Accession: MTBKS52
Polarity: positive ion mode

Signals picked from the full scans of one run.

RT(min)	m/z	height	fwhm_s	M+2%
0.53	139.969	1.3e1	6	-
0.53	115.966	9.1e0	2	-
0.55	145.930	2.6e1	8	-
0.55	186.958	1.8e1	9	-
0.55	118.944	1.5e1	4	-
0.55	100.931	8.1e0	2	-
0.56	143.958	2.3e1	9	-
0.59	117.937	2.5e1	10	-
0.60	128.955	3.2e1	7	-
0.60	185.988	9.1e0	5	-
0.60	107.953	9.1e0	6	-
0.61	241.887	9.1e0	3	-
0.62	114.972	8.5e0	6	-
0.63	139.964	1.3e1	3	-
0.63	111.031	7.1e0	3	-
0.65	118.945	1.5e1	5	-
0.66	146.169	3.7e1	4	-
0.66	135.941	1.3e1	3	-
0.68	142.968	9.1e0	3	-
0.70	701.806	5.1e1	4	-
0.70	386.920	4.2e1	3	-
0.70	123.041	3.9e1	3	-
0.70	452.904	2.6e1	3	-
0.70	147.053	2.4e1	4	-
0.70	783.817	1.6e1	3	-
0.71	269.953	5.4e1	3	-
0.71	100.026	4.8e1	4	-
0.71	527.889	4.7e1	2	-
0.71	644.866	4.6e1	3	-
0.71	300.903	4.2e1	3	-
0.71	285.898	3.9e1	3	-
0.71	272.954	2.9e1	3	-
0.71	127.025	2.8e1	4	-
0.71	358.855	1.7e1	4	-
0.71	105.965	1.4e1	4	-
0.72	410.928	5.4e1	4	-
0.72	263.937	3.0e1	3	-
0.72	116.985	2.7e1	5	-
0.72	704.785	1.8e1	4	-
0.72	586.788	1.4e1	4	-
0.73	117.948	5.1e1	4	-
0.73	105.004	3.0e1	4	-
0.73	115.992	2.5e1	3	-
0.73	262.881	1.4e1	2	-
0.73	728.850	9.1e0	3	-
0.78	1039.516	5.4e1	2	-
0.78	1636.224	4.2e1	2	-
0.78	1450.321	3.5e1	3	-
0.79	1292.390	5.0e1	2	-
0.79	1093.463	4.1e1	2	-
0.79	1005.528	5.7e1	3	-
0.79	1117.482	3.8e1	3	-
0.79	1337.366	3.3e1	2	-
0.82	448.761	5.2e1	4	-
0.85	120.067	5.5e1	3	-
0.85	285.016	3.1e1	4	-
0.85	300.063	1.3e1	4	-
0.85	130.973	1.2e1	4	-
0.88	166.915	1.3e1	3	-
0.89	564.219	2.2e1	2	-
0.92	129.056	5.3e1	2	-
0.93	725.205	5.1e1	3	-
0.93	134.046	3.8e1	7	-
0.93	120.067	2.7e1	3	-
0.95	1027.373	4.9e1	2	-
0.95	109.030	4.9e1	4	-
0.95	115.039	3.6e1	4	-
0.95	1569.505	3.3e1	2	-
0.95	189.043	2.9e1	4	-
0.95	1081.294	2.6e1	3	-
0.95	1098.361	2.4e1	3	-
0.95	143.034	1.9e1	4	-
0.96	136.062	5.1e1	3	-
0.96	414.055	3.8e1	4	-
0.96	740.162	2.5e1	4	-
0.96	836.140	5.3e1	3	-
0.96	837.130	4.5e1	7	-
0.96	337.092	4.4e1	4	-
0.96	354.102	3.5e1	4	-
0.96	525.669	3.3e1	3	-
0.96	1543.387	3.2e1	3	-
0.96	104.070	1.5e1	7	-
0.97	837.145	5.2e1	6	-
0.97	673.176	4.2e1	4	-
0.97	776.126	3.9e1	3	-
0.97	247.043	3.7e1	3	-
0.97	799.131	2.6e1	4	-
0.98	859.130	5.4e1	4	-
0.98	503.212	3.8e1	2	-
0.99	495.022	3.5e1	4	-
0.99	553.067	3.4e1	4	-
0.99	361.943	1.1e1	4	-
1.00	133.059	1.8e1	7	-
1.01	460.209	4.5e1	5	-
1.01	363.007	2.0e1	5	-
1.01	532.975	1.1e1	3	-
1.01	369.920	8.1e0	2	-
1.02	531.072	4.5e1	4	-
1.02	397.047	2.5e1	5	-
1.02	838.134	9.1e0	4	-
